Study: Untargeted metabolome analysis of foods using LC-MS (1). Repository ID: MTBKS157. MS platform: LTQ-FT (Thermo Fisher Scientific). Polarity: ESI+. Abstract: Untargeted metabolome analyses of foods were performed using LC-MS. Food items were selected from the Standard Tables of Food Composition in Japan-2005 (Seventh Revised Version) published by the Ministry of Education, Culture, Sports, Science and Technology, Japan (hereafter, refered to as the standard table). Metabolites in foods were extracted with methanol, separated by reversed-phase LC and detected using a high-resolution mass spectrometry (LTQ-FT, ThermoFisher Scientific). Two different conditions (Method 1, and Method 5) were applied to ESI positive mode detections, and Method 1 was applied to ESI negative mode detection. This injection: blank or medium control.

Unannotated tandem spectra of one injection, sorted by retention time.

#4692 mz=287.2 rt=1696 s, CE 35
  pk 269.1 100
  pk 222.9 87
  pk 187.0 70
  pk 69.1 69
  pk 244.8 62
  pk 151.2 39
  pk 160.9 32
  pk 199.1 19
  pk 246.2 14

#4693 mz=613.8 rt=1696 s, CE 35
  pk 406.7 100
  pk 578.8 19
  pk 569.3 18

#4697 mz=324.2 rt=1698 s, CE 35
  pk 268.2 100

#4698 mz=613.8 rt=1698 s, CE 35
  pk 453.6 100
  pk 567.9 45
  pk 531.1 28

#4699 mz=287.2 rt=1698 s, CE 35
  pk 269.1 100
  pk 229.3 89
  pk 199.3 68

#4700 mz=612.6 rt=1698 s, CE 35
  pk 251.3 100

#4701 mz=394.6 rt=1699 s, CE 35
  pk 352.9 100
  pk 377.4 73
  pk 321.2 26

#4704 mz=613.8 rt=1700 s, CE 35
  pk 595.5 100
  pk 597.4 73
  pk 268.0 52
  pk 329.2 36

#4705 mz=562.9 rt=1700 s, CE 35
  pk 545.8 100

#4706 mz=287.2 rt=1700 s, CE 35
  pk 225.1 100
  pk 269.4 46
  pk 246.0 31
  pk 198.9 26

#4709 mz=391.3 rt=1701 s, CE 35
  pk 261.3 100
  pk 289.4 78
  pk 149.0 72
  pk 279.8 54
  pk 375.3 45
  pk 200.5 22
  pk 350.8 10

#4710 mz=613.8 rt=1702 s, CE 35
  pk 596.3 100
  pk 582.3 86
  pk 193.4 79
  pk 584.3 73

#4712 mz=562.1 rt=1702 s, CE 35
  pk 401.4 100
  pk 300.8 59
  pk 503.2 44
  pk 543.7 25

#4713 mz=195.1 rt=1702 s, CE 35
  pk 138.0 100
  pk 153.9 42
  pk 88.9 28
  pk 177.0 16

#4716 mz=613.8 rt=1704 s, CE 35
  pk 594.5 100
  pk 567.8 83

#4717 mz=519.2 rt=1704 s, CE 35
  pk 298.9 100
  pk 403.5 74
  pk 501.4 66
  pk 472.9 48
  pk 473.9 34
  pk 444.9 33
  pk 503.3 33
  pk 477.8 22
  pk 159.0 14

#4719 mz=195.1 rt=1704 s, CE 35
  pk 138.1 100
  pk 83.1 39
  pk 153.8 29
  pk 133.0 25
  pk 88.9 16
  pk 176.9 14
  pk 151.1 13

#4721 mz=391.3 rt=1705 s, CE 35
  pk 167.0 100
  pk 278.7 21
  pk 375.1 18
  pk 262.0 13
  pk 150.0 12
  pk 363.6 12
  pk 280.1 11
  pk 261.3 10

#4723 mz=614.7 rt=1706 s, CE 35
  pk 597.1 100
  pk 569.1 29

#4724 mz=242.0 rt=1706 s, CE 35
  pk 201.0 100
  pk 223.9 16
  pk 218.2 8
  pk 222.0 6
  pk 224.9 5
  pk 209.0 5

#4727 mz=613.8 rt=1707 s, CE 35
  pk 597.1 100
  pk 351.2 50
  pk 386.8 25

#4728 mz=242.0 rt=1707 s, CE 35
  pk 200.8 100
  pk 223.2 6

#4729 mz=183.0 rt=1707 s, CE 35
  pk 141.9 100

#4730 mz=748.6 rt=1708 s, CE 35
  pk 406.2 100

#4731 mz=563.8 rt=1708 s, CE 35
  pk 550.9 100
  pk 555.3 79
  pk 470.9 70
  pk 520.9 65
  pk 545.4 63
  pk 313.2 57
  pk 457.7 50
  pk 392.1 43
  pk 544.3 42
  pk 534.7 39
  pk 488.9 32
  pk 478.0 20

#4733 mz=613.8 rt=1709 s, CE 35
  pk 582.4 100
  pk 542.0 72
  pk 596.3 32
  pk 455.0 30
  pk 575.8 28

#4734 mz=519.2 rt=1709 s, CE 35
  pk 456.5 100
  pk 500.8 96

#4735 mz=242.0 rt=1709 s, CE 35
  pk 200.9 100
  pk 205.4 36
  pk 242.0 18

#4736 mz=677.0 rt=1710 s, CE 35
  pk 316.6 100

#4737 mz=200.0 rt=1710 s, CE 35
  pk 158.9 100
  pk 163.3 17
  pk 121.0 11
  pk 107.3 8
  pk 115.9 6
  pk 172.1 5

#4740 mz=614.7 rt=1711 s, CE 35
  pk 511.0 100
  pk 594.5 81

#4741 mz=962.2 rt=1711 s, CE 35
  pk 260.8 100
  pk 328.5 88

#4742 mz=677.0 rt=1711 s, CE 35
  pk 601.1 100
  pk 435.1 81
  pk 269.3 56

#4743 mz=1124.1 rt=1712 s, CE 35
  pk 1028.4 100
  pk 892.5 91
  pk 411.7 75
  pk 1098.4 51
  pk 611.2 41
  pk 641.5 36

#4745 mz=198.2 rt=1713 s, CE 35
  pk 163.1 100
  pk 93.0 78
  pk 83.0 69
  pk 66.8 64
  pk 111.2 60
  pk 96.9 47
  pk 121.1 44
  pk 114.0 38
  pk 68.9 35
  pk 180.6 27
  pk 82.4 26
  pk 127.9 25
  pk 181.2 22
  pk 110.3 22

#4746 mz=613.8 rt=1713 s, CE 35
  pk 559.9 100
  pk 506.7 72
  pk 611.6 15
  pk 571.6 14

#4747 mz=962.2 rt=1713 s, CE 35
  pk 943.7 100

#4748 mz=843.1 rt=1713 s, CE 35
  pk 452.9 100
  pk 659.6 80
  pk 245.6 37

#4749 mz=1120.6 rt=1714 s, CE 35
  pk 990.2 100
  pk 370.8 49

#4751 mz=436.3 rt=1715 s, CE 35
  pk 391.1 100

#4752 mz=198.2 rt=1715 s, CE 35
  pk 81.1 100
  pk 107.0 95
  pk 156.9 92
  pk 99.8 66
  pk 121.1 62
  pk 179.9 56
  pk 111.0 51
  pk 69.0 50
  pk 125.1 47
  pk 109.9 43
  pk 93.0 42
  pk 142.2 38
  pk 79.0 37
  pk 140.8 36

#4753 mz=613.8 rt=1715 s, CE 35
  pk 595.8 100
  pk 557.4 95

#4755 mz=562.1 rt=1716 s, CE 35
  pk 419.2 100
  pk 542.0 57
  pk 294.4 48

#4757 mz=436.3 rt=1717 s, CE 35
  pk 390.9 100
  pk 259.9 40
  pk 422.0 4

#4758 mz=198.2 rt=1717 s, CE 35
  pk 121.1 100
  pk 94.9 73
  pk 96.9 52
  pk 138.1 44
  pk 136.9 39
  pk 107.1 36
  pk 134.9 35
  pk 69.0 34
  pk 100.0 32
  pk 180.1 31
  pk 180.9 30
  pk 156.9 30
  pk 81.0 20
  pk 71.0 20

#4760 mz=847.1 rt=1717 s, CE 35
  pk 800.8 100
  pk 432.1 70

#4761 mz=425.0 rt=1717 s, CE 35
  pk 407.2 100
  pk 353.3 30

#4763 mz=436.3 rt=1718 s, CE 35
  pk 391.1 100
  pk 257.0 14
  pk 394.0 9
  pk 259.0 5

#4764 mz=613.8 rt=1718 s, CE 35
  pk 559.8 100
  pk 454.7 76

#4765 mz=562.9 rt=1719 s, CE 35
  pk 554.0 100
  pk 447.4 57
  pk 562.7 20
  pk 404.4 10

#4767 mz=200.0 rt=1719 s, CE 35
  pk 158.7 100
  pk 83.2 28
  pk 129.2 17
  pk 108.2 9
  pk 71.1 7
  pk 136.4 6

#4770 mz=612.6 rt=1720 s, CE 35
  pk 592.7 100
  pk 281.3 87
  pk 594.3 68
  pk 533.4 64
  pk 314.5 35

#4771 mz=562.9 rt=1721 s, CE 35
  pk 522.8 100
  pk 345.6 34
  pk 483.0 17

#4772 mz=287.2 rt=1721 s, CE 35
  pk 269.1 100
  pk 199.3 14

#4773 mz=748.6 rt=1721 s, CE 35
  pk 707.7 100

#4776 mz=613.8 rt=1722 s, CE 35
  pk 595.7 100
  pk 604.2 40
  pk 572.9 16
  pk 440.4 15
  pk 265.1 11

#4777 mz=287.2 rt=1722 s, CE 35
  pk 245.3 100
  pk 215.2 52
  pk 91.3 42
  pk 123.1 35
  pk 246.0 26
  pk 86.8 22
  pk 259.0 18
  pk 278.1 16
  pk 124.8 14
  pk 96.7 12
  pk 188.8 9
  pk 273.3 9

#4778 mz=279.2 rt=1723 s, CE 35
  pk 204.9 100
  pk 149.2 39
  pk 167.1 37
  pk 219.4 16
  pk 261.1 15
  pk 238.0 11
  pk 233.2 10

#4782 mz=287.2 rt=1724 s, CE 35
  pk 252.4 100
  pk 217.5 65
  pk 245.0 33

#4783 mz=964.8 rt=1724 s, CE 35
  pk 892.1 100

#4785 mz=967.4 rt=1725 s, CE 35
  pk 949.5 100
  pk 573.7 83

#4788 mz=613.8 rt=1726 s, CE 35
  pk 595.2 100
  pk 176.6 71
  pk 212.8 57
  pk 577.2 51
  pk 527.6 27
  pk 578.4 24
  pk 595.9 21
  pk 521.6 8

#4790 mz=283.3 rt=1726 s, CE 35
  pk 265.2 100
  pk 247.3 35
  pk 241.3 14
  pk 135.1 11
  pk 220.6 10
  pk 239.4 9
  pk 163.2 6
  pk 237.3 6
  pk 213.2 5
  pk 223.0 5
  pk 199.3 5
  pk 157.1 5
  pk 94.8 4

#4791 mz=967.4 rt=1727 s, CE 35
  pk 949.4 100
  pk 785.9 36
  pk 950.2 20

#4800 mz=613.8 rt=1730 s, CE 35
  pk 486.2 100

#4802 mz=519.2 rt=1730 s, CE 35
  pk 510.5 100
  pk 501.1 76
  pk 269.3 56
  pk 399.2 39
  pk 281.0 27

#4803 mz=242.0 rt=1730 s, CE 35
  pk 200.8 100
  pk 224.4 9

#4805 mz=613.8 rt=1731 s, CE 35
  pk 330.4 100
  pk 371.3 55

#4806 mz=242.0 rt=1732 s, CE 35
  pk 201.0 100
  pk 194.3 15
  pk 182.0 10
  pk 197.1 6
  pk 223.5 5

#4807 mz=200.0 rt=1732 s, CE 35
  pk 158.9 100
  pk 108.2 4

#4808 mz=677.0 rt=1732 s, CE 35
  pk 302.2 100
  pk 667.8 59
  pk 561.9 35
  pk 659.9 28

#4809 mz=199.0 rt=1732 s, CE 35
  pk 158.0 100
  pk 97.0 65
  pk 181.4 58
  pk 139.0 53
  pk 82.9 45
  pk 100.1 44
  pk 156.7 35
  pk 180.6 32
  pk 123.0 30
  pk 171.3 29
  pk 71.9 22
  pk 81.0 18
  pk 152.7 18
  pk 106.9 17

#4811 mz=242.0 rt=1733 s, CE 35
  pk 201.0 100
  pk 154.4 9
  pk 195.8 9
  pk 126.0 7
  pk 210.5 7
  pk 225.3 5

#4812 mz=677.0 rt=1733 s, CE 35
  pk 236.3 100
  pk 639.7 63

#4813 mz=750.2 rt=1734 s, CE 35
  pk 750.4 100

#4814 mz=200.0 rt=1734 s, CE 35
  pk 158.9 100
  pk 172.0 7
  pk 111.1 4

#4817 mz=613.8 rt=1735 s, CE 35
  pk 592.6 100
  pk 351.4 23
  pk 578.0 22
  pk 596.8 5

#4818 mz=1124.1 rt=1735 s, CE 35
  pk 715.7 100
  pk 1086.0 32

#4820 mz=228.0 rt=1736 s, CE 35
  pk 187.0 100
  pk 200.0 7
  pk 149.2 6
  pk 164.3 5

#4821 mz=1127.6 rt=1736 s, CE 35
  pk 508.3 100

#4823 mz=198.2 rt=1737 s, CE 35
  pk 96.9 100
  pk 106.8 65
  pk 121.0 54
  pk 179.9 53
  pk 123.1 48
  pk 81.0 39
  pk 184.0 38
  pk 94.9 37
  pk 100.0 26
  pk 111.2 26
  pk 93.1 19
  pk 96.1 18
  pk 181.1 18
  pk 156.5 17

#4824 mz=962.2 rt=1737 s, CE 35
  pk 943.7 100
  pk 903.6 42

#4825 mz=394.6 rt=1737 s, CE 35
  pk 363.8 100
  pk 339.2 50
  pk 357.1 42
  pk 377.1 15
  pk 352.8 11

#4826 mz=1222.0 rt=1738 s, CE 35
  pk 990.1 100
  pk 1090.1 59
  pk 1222.0 37
  pk 890.4 17
  pk 977.8 15
  pk 867.2 8
  pk 858.4 7
  pk 970.4 7
  pk 1091.0 5

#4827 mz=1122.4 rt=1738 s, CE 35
  pk 990.0 100
  pk 890.2 67
  pk 879.3 65
  pk 991.4 61
  pk 877.9 61
  pk 858.5 39
  pk 1018.7 17
  pk 679.1 16
  pk 388.3 15
  pk 1122.2 7

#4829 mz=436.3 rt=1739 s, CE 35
  pk 391.2 100
  pk 148.9 16
  pk 390.6 15
  pk 166.7 5

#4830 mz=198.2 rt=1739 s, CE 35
  pk 96.8 100
  pk 68.9 68
  pk 156.9 50
  pk 83.1 48
  pk 128.1 39
  pk 163.0 38
  pk 151.4 36
  pk 156.2 34
  pk 67.0 34
  pk 121.0 33
  pk 94.9 33
  pk 180.2 33
  pk 100.0 32
  pk 80.8 32

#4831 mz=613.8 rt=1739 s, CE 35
  pk 596.0 100
  pk 345.4 90
  pk 503.9 32
  pk 415.4 29

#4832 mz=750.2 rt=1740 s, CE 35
  pk 637.4 100
  pk 392.1 84
  pk 679.8 67
  pk 731.9 56

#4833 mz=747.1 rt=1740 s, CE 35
  pk 746.7 100
  pk 338.3 36

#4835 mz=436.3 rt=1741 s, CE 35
  pk 391.1 100
  pk 278.4 14
  pk 372.3 5
